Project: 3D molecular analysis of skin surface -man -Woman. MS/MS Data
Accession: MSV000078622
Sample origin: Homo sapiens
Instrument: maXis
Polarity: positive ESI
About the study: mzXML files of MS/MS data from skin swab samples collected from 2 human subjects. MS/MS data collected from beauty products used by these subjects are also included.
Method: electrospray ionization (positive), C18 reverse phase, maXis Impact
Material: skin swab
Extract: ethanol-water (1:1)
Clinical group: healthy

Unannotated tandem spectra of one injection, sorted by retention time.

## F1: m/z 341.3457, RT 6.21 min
++++ (60-100%): 341.3506 | +++ (25-60%): 163.0770 | ++ (5-25%): 297.2951, 296.2986, 267.1203, 219.8245, 164.0775, 117.1139, 110.1034, 106.0480

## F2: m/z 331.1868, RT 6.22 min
++++ (60-100%): 313.1779, 308.2177, 149.0645, 107.0856, 91.0580 | +++ (25-60%): 287.2004, 262.2857, 167.1099, 149.1420, 105.0746

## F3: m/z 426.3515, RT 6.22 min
++++ (60-100%): 426.3565, 308.2963 | +++ (25-60%): 367.1988, 358.1437, 357.1488, 309.2999, 251.1913, 247.1448, 198.9814, 154.1220

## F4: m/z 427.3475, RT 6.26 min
++++ (60-100%): 308.2950 | ++ (5-25%): 359.1502, 335.9296, 332.2227, 307.7008, 307.2646, 256.1302, 227.9726, 176.0754, 125.0855

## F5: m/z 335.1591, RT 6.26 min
++++ (60-100%): 253.2144 | +++ (25-60%): 333.1339, 316.1937, 305.6688, 293.1813, 240.8864, 237.1140, 156.1051, 125.0899, 118.1155

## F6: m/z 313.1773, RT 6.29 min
++++ (60-100%): 313.1809, 311.3153, 142.0862 | +++ (25-60%): 295.2604, 159.0056, 149.0706, 149.0569, 132.0905, 123.0283, 101.8517

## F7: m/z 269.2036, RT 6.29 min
++++ (60-100%): 269.2067 | +++ (25-60%): 267.1575, 253.2239, 231.1389, 229.9966, 207.2068, 147.1290, 141.1317

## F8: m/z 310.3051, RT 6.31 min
++++ (60-100%): 310.3092 | ++ (5-25%): 305.7872, 293.2120, 239.2366, 237.1355, 228.8931, 138.1027, 118.0809, 107.0486, 97.1037

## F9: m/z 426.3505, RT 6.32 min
++++ (60-100%): 357.1519, 322.3084, 308.2898 | +++ (25-60%): 417.2460, 367.1494, 340.1233, 326.8753, 276.9652, 244.7944, 221.0776

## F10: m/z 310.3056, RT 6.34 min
++++ (60-100%): 308.3344, 307.1844, 295.1648, 281.2980, 271.1661, 269.2881, 251.1663, 237.2336, 221.1221, 185.0287

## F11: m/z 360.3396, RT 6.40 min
++++ (60-100%): 358.3441, 250.0918, 163.0719 | +++ (25-60%): 358.1566, 342.3359, 294.0204, 251.1001, 226.9521, 220.0313, 164.0878

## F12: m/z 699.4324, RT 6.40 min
++++ (60-100%): 699.4393 | +++ (25-60%): 697.4265, 697.3884, 361.2280, 357.1525, 299.2067, 278.1723, 261.1493, 249.1485, 119.0888

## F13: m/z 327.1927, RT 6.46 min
++++ (60-100%): 312.3247 | ++ (5-25%): 325.2043, 307.2718, 294.3200, 291.1606, 285.7756, 282.3277, 246.1167, 229.2095, 169.1592

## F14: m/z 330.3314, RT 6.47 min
++++ (60-100%): 312.3264 | +++ (25-60%): 328.3199, 313.3320 | ++ (5-25%): 310.3251, 294.3137, 266.7758, 226.0505, 207.7946, 120.0857, 119.0823

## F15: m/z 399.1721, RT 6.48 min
++++ (60-100%): 399.1772 | +++ (25-60%): 283.2618 | ++ (5-25%): 358.2043, 322.1427, 319.2733, 305.2376, 284.2668, 274.1338, 249.1862, 163.0757

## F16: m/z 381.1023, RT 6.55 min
++++ (60-100%): 381.1072 | +++ (25-60%): 334.1625 | ++ (5-25%): 365.1838, 365.1344, 339.1840, 337.2184, 298.1366, 295.2431, 295.2089, 191.1482

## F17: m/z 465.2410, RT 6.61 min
++++ (60-100%): 385.2926 | ++ (5-25%): 443.1855, 442.1937, 442.1536, 438.2133, 424.1777, 419.1829, 386.2963, 383.1544, 258.9882

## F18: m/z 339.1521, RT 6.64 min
++++ (60-100%): 339.1543, 337.1047 | ++ (5-25%): 337.2053, 288.1663, 222.7590, 221.1159, 159.1238, 147.9027, 119.0845, 95.0883

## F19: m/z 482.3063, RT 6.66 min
++++ (60-100%): 482.3094 | +++ (25-60%): 283.2631 | ++ (5-25%): 413.2630, 401.2542, 371.1645, 287.1937, 284.2677, 254.1432, 239.1241, 177.1228

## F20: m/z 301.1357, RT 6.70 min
++++ (60-100%): 301.1400 | ++ (5-25%): 283.0330, 281.2044, 262.1890, 245.0746, 221.1012, 211.1157, 163.1482, 155.0128, 135.0534

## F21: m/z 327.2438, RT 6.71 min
++++ (60-100%): 325.2039, 303.2862, 289.1499, 275.1198, 249.2613, 199.0432, 161.0887, 152.9530, 146.0686, 135.1110

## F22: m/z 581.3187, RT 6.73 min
++++ (60-100%): 578.5034, 569.6431, 557.6316, 504.3054, 430.2458, 411.2385, 366.1623, 351.1536, 301.1377, 157.1214

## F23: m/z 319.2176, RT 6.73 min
++++ (60-100%): 317.2089 | +++ (25-60%): 305.1575, 280.2342, 276.3461, 255.3186, 143.0011 | ++ (5-25%): 196.2480

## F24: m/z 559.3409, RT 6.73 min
++++ (60-100%): 371.2503, 227.1254 | +++ (25-60%): 559.3374, 557.3322, 556.3539, 541.3376, 415.2328, 397.2150 | ++ (5-25%): 517.3416, 155.0823

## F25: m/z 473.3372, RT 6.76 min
++++ (60-100%): 473.3429 | +++ (25-60%): 457.2607, 426.2260, 359.1504, 337.1895, 133.0806 | ++ (5-25%): 457.3246, 453.2900, 407.1532, 111.9806

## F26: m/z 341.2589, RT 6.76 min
++++ (60-100%): 163.0778 | +++ (25-60%): 339.1709 | ++ (5-25%): 339.2160, 338.1368, 327.1777, 326.3358, 319.2236, 283.2644, 232.2175, 156.1077

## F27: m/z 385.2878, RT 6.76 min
++++ (60-100%): 383.3691, 369.2577, 334.0574, 324.3410, 324.3189, 309.1446, 297.2764, 265.1723, 225.1775, 195.1010

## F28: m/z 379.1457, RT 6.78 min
++++ (60-100%): 377.2577, 377.2285 | +++ (25-60%): 357.2102, 355.1143, 350.2141, 339.1987, 339.1514, 243.9418, 243.0845, 225.0430

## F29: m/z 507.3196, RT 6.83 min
++++ (60-100%): 507.3265 | +++ (25-60%): 504.4207 | ++ (5-25%): 505.4325, 497.2808, 477.3041, 441.1423, 360.2522, 344.1505, 309.2761, 259.1137

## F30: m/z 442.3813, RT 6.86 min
++++ (60-100%): 309.2789 | +++ (25-60%): 425.2808, 369.8158, 334.7667, 315.1813, 310.2729, 296.7223, 273.1885, 256.9396, 253.1476

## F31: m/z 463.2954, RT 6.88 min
++++ (60-100%): 463.3000 | ++ (5-25%): 457.3048, 431.2088, 375.2049, 294.7087, 257.2433, 232.1251, 196.0919, 188.1042, 144.0789

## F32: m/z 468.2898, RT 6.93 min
++++ (60-100%): 465.8105, 465.3164, 457.8088, 373.2169 | +++ (25-60%): 466.3117, 466.1537, 384.9839, 232.1277, 210.1163, 190.0602

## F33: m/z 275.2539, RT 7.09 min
++++ (60-100%): 107.0689 | ++ (5-25%): 169.1876, 118.9411, 113.1271, 108.0765, 106.9888

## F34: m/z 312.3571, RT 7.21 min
++++ (60-100%): 312.3612 | ++ (5-25%): 310.8405, 287.9598, 285.9874, 277.1108, 255.8244, 149.0587, 109.9906, 97.1017, 86.0535

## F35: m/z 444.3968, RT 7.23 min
++++ (60-100%): 311.2935 | +++ (25-60%): 312.2961 | ++ (5-25%): 442.3700, 435.4506, 351.0581, 336.8275, 327.3179, 326.3166, 325.3074, 313.2911

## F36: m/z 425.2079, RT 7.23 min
++++ (60-100%): 425.2119 | +++ (25-60%): 385.1804 | ++ (5-25%): 423.3072, 407.2722, 383.2129, 365.1953, 311.2476, 281.1376, 179.1416, 173.1350

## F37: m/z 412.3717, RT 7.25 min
++++ (60-100%): 412.3776 | +++ (25-60%): 311.2945 | ++ (5-25%): 410.7636, 410.1693, 409.2588, 395.3660, 255.1403, 149.1289, 145.1079, 95.0842

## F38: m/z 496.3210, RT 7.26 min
++++ (60-100%): 416.3736, 385.1833, 230.9028, 212.0646 | +++ (25-60%): 355.3542, 325.2039, 257.1887, 230.0670, 226.9549, 95.8738

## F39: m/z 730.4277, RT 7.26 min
++++ (60-100%): 728.7729, 728.4565, 727.9902, 711.4257, 697.0697, 629.9800, 623.1000, 614.3273, 365.1384, 226.9609

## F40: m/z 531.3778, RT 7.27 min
++++ (60-100%): 529.3571, 528.7983, 509.9657, 460.2485, 386.9935, 385.1906, 295.1952, 272.9023, 185.1260 | +++ (25-60%): 312.2982

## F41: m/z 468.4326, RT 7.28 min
++++ (60-100%): 422.0935, 400.2492, 399.3021, 394.2156, 368.3589, 366.2495, 363.1859, 208.1158, 156.8868, 123.1143

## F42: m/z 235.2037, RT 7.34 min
++++ (60-100%): 235.2073 | +++ (25-60%): 217.1938 | ++ (5-25%): 193.1624, 175.1557, 145.1032, 139.1149, 135.0509, 107.0939, 86.9331, 82.9890

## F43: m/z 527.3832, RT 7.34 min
++++ (60-100%): 527.3909 | ++ (5-25%): 524.3547, 472.3688, 471.3398, 451.3173, 273.1163, 267.1821, 251.1314, 193.1209, 169.8899

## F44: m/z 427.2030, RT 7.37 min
++++ (60-100%): 425.3226, 425.2812, 411.3141, 389.3588, 385.1512, 330.9218, 320.7119, 199.1586, 144.1029, 143.0869

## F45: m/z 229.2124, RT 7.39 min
++++ (60-100%): 211.1649, 208.9495, 177.8600, 167.1379, 159.1462, 98.1341

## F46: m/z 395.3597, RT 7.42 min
++++ (60-100%): 395.3647 | ++ (5-25%): 393.2087, 351.3510, 273.1820, 241.2169, 200.1482, 173.1324, 144.9497, 141.0654, 111.1249

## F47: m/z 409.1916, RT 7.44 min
++++ (60-100%): 239.2428, 209.0849 | +++ (25-60%): 407.3288, 407.2662, 359.2145, 326.2172, 287.1129, 240.2429, 146.8998, 137.1267

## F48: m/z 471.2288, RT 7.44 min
++++ (60-100%): 471.2355 | ++ (5-25%): 417.1729, 413.8339, 411.1982, 391.2973, 380.1336, 282.1667, 228.2132, 213.1218, 142.9416

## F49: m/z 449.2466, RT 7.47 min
++++ (60-100%): 369.2956 | ++ (5-25%): 436.2235, 429.3584, 425.7573, 370.3007, 369.9768, 368.0002, 365.0699, 318.0189, 264.2297

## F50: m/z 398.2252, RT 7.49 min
++++ (60-100%): 266.0777 | +++ (25-60%): 268.0968, 240.1013, 224.0694, 149.0221 | ++ (5-25%): 396.3679, 267.0858, 266.1257, 251.1030, 188.1442

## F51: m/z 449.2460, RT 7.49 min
++++ (60-100%): 369.2968 | +++ (25-60%): 449.2499 | ++ (5-25%): 447.2559, 385.1673, 370.3076, 263.3084, 249.1073, 193.1651, 171.1087, 155.9012

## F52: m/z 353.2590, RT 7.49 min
++++ (60-100%): 295.2796 | +++ (25-60%): 334.0279, 331.2920, 321.1785, 314.3206, 311.9045, 234.8452, 151.0732, 117.0557, 98.9758

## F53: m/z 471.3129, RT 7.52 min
++++ (60-100%): 468.2914, 392.3403, 391.3422 | +++ (25-60%): 469.3183, 469.2825, 468.7890, 438.7898, 438.2903, 371.7322, 362.2118

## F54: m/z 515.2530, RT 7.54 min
++++ (60-100%): 515.2603 | ++ (5-25%): 513.3589, 493.9884, 468.1946, 305.2440, 265.0746, 249.0067, 195.0951, 168.0812, 142.9372

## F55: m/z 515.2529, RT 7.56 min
++++ (60-100%): 512.3041, 491.3425, 459.4420, 431.3030, 412.3085, 350.7581, 277.2267, 261.1040, 142.9418, 119.0844

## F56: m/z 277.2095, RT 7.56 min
++++ (60-100%): 243.1621, 218.2280, 197.9691, 197.0489, 190.0903, 151.0708, 137.0567 | ++ (5-25%): 244.9437

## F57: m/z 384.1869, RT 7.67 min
++++ (60-100%): 384.1924 | ++ (5-25%): 369.3833, 272.0712 | + (0-5%): 368.3868, 353.7874, 350.7019, 279.3515, 250.2488, 218.2014, 118.9670

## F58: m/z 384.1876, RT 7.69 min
++++ (60-100%): 384.1930 | ++ (5-25%): 272.0638 | + (0-5%): 382.4370, 351.3918, 313.9006, 300.2675, 233.8457, 233.7574, 205.1232, 161.1333

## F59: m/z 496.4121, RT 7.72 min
++++ (60-100%): 479.3950 | +++ (25-60%): 496.4155, 480.3940 | ++ (5-25%): 480.7716, 329.3062, 283.1715, 226.9595, 177.1150, 133.0851, 127.1484

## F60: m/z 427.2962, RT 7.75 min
++++ (60-100%): 425.2880 | ++ (5-25%): 425.3375, 409.2950, 397.4708, 384.1953, 216.8834, 198.8242, 135.1156, 131.0904, 97.0683

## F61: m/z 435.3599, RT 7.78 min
++++ (60-100%): 239.1500 | +++ (25-60%): 367.2980, 329.3086, 326.2852, 321.2321, 241.2633, 191.1098, 177.1095, 133.0866, 129.8582

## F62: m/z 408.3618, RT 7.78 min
++++ (60-100%): 391.3422 | +++ (25-60%): 392.3447 | ++ (5-25%): 393.3509, 337.4196, 262.8856, 255.0800, 211.9668, 195.1248, 164.9071, 133.0851

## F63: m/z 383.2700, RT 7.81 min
++++ (60-100%): 381.3293, 381.2504, 345.3073, 337.7523, 313.2347, 303.2238, 241.9686, 191.1813, 165.1346, 144.9809

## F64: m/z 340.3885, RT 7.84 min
++++ (60-100%): 338.3686, 338.1080, 294.0848, 291.2111, 267.2763, 105.0297 | +++ (25-60%): 338.1656, 249.2580, 173.0957, 163.0868

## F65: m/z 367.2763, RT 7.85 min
++++ (60-100%): 365.1345 | ++ (5-25%): 367.2771, 365.3130, 326.2886, 301.2306, 257.1375, 253.8828, 243.0898, 231.1357, 175.9775

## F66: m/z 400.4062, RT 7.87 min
++++ (60-100%): 382.3997, 364.3937, 361.1822, 339.1913, 321.7811, 311.2862, 283.2739, 257.2238, 141.0890, 116.0716

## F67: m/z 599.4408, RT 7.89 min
++++ (60-100%): 592.7406, 492.8394, 449.1886, 334.2609, 323.1757, 267.1919, 128.9480 | +++ (25-60%): 256.3022, 220.2172, 184.1228

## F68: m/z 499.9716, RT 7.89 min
++++ (60-100%): 498.3138, 497.9723, 497.3788, 495.2947, 493.3174, 479.4375, 307.2018, 229.1280, 226.9544 | +++ (25-60%): 497.3326

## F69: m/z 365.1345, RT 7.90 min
++++ (60-100%): 365.1349 | ++ (5-25%): 363.2918, 359.3237, 323.9561, 243.1001, 158.9629, 146.1263 | + (0-5%): 363.1634, 361.2315, 310.6931

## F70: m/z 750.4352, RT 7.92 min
++++ (60-100%): 748.4803, 716.4567 | +++ (25-60%): 748.8435, 746.7318, 717.4564, 716.9532, 702.4349, 688.7606, 672.4616, 468.2596

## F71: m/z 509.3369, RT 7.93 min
++++ (60-100%): 509.3430 | +++ (25-60%): 507.3463, 467.3544, 427.3442 | ++ (5-25%): 479.2589, 439.3803, 421.3132, 327.2316, 261.1942, 226.9508

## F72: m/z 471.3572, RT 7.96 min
++++ (60-100%): 469.3395, 468.3967, 430.3696, 402.7661, 402.3029, 298.1953, 217.2442, 212.1727, 202.9968, 189.1640

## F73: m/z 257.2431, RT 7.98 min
++++ (60-100%): 225.1205, 220.2142, 145.1199, 131.1041, 125.1032, 115.0787, 107.0867, 103.0867, 98.0867, 95.0881

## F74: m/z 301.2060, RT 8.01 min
++++ (60-100%): 258.2454 | +++ (25-60%): 179.1257 | ++ (5-25%): 295.2022, 277.2632, 257.2781, 228.8780, 154.1319, 152.1614, 114.0711, 109.8612

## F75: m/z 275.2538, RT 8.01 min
++++ (60-100%): 257.2436 | +++ (25-60%): 273.1623, 258.2431, 257.1951, 210.0153, 189.1639, 165.9157, 157.8157, 136.1170

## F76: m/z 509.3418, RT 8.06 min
++++ (60-100%): 509.3380, 427.3466 | +++ (25-60%): 428.3419 | ++ (5-25%): 507.4235, 507.3443, 493.4419, 423.0756, 394.3778, 263.2342, 177.1148

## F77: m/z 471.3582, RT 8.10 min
++++ (60-100%): 471.3636 | ++ (5-25%): 441.3342, 411.2861, 401.2649, 398.9756, 375.4286, 309.1999, 195.1116, 166.0872, 111.0807

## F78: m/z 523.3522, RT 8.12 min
++++ (60-100%): 521.3463 | ++ (5-25%): 521.7322, 520.3597, 518.7451, 501.5372, 454.2177, 367.7326, 352.3065, 179.0669, 111.0451

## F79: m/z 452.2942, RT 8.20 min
++++ (60-100%): 452.3007 | +++ (25-60%): 381.2975 | ++ (5-25%): 449.7881, 382.2989, 381.3412, 327.2243, 240.1178, 194.7701, 161.1309, 104.9829

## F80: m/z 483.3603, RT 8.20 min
++++ (60-100%): 481.3426, 481.3006, 412.4380, 381.2924, 189.1120, 171.1010, 127.0745, 97.1017 | +++ (25-60%): 481.8243, 452.2971

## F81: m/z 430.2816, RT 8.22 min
++++ (60-100%): 428.3795, 362.9329, 226.9543 | +++ (25-60%): 427.3588, 405.2788, 318.2039, 247.2389, 226.9821, 109.1012, 99.0432

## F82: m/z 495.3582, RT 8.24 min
++++ (60-100%): 495.3653 | ++ (5-25%): 493.7767, 493.3379, 427.3113, 381.3141, 335.1859, 270.2622, 254.0036, 226.9532, 193.0103

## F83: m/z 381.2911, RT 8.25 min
++++ (60-100%): 379.2764, 310.2023, 306.1388, 251.1694, 172.0239, 128.9843 | +++ (25-60%): 379.1446, 319.1523, 249.1578, 140.0838

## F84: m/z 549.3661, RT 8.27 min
++++ (60-100%): 549.3708 | +++ (25-60%): 547.3967, 491.3382, 484.3484, 481.3569, 335.1821, 311.8554, 311.2968, 205.0835, 160.9692

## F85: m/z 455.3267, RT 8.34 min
++++ (60-100%): 455.3329 | ++ (5-25%): 453.3272, 384.1994, 298.2261, 142.9358 | + (0-5%): 453.3105, 451.3468, 420.2313, 375.2249, 287.9261

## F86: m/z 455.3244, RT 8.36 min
++++ (60-100%): 455.3306 | +++ (25-60%): 453.3387 | ++ (5-25%): 453.2818, 437.3429, 426.3000, 396.1906, 389.2723, 388.9700, 203.0905, 200.1457

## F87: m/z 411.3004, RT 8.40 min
++++ (60-100%): 393.1617, 385.3670, 377.3640, 372.1509, 316.7250, 298.3363, 217.9254, 153.0923, 123.0901, 111.0809

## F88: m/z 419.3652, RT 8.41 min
++++ (60-100%): 400.6998, 399.3185, 359.2862, 226.9503, 225.2519, 196.1186, 195.1233, 169.1980, 133.0852, 114.1392

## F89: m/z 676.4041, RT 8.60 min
++++ (60-100%): 642.9233, 642.4211 | +++ (25-60%): 643.4279 | ++ (5-25%): 674.4522, 673.5422, 673.4344, 643.9338, 457.8011, 299.1996, 297.1032

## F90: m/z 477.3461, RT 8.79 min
++++ (60-100%): 477.3523 | +++ (25-60%): 475.3246, 444.3088 | ++ (5-25%): 463.3456, 444.8044, 443.3024, 413.2671, 410.3348, 404.1894, 243.1498

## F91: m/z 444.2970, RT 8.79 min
++++ (60-100%): 444.3032 | ++ (5-25%): 442.3307, 441.3492, 403.2736, 376.8730, 321.1894, 295.2399, 233.0827, 191.1484, 177.1361

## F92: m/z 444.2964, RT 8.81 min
++++ (60-100%): 441.8287, 441.3728, 409.3558, 379.2920, 308.8962, 306.8985, 293.2428, 289.1501, 219.2143, 212.2423

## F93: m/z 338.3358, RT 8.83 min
++++ (60-100%): 321.3215, 320.3339, 303.3022, 251.2312, 212.2045, 198.1850, 143.1225, 142.1235, 135.1111, 95.0862

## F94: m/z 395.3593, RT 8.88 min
++++ (60-100%): 393.2163, 352.8488, 344.1323, 213.1653, 189.0490, 173.1298, 160.1168 | +++ (25-60%): 217.0301, 199.1556, 187.1491

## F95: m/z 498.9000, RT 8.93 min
++++ (60-100%): 226.9498 | +++ (25-60%): 497.3839, 497.2722, 362.9223, 158.9617 | ++ (5-25%): 497.3515, 496.3761, 475.4321, 360.3393, 341.0047

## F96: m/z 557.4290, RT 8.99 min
++++ (60-100%): 554.3560, 509.0275, 479.8476, 363.7404, 271.1596, 225.1148, 207.8893 | +++ (25-60%): 547.0602, 309.1796, 226.9536

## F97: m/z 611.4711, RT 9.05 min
++++ (60-100%): 609.4304, 609.3417, 608.9138, 608.8748, 608.4114, 603.1620, 590.3650, 487.2888, 404.9348, 277.2141

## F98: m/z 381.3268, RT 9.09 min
++++ (60-100%): 168.1382, 158.9630 | +++ (25-60%): 376.6529, 376.1085, 363.2242, 336.8278, 333.6682, 244.9408, 218.9108, 147.9365

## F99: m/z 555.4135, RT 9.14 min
++++ (60-100%): 555.4218 | ++ (5-25%): 553.9055, 553.4258, 553.3856, 551.8790, 540.4135, 512.0174, 477.7090, 459.8387, 255.2325

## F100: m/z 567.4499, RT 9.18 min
++++ (60-100%): 362.9243, 226.9512 | +++ (25-60%): 565.3406, 564.3897, 430.9132, 294.9301 | ++ (5-25%): 564.5464, 564.3421, 363.9316, 153.0958
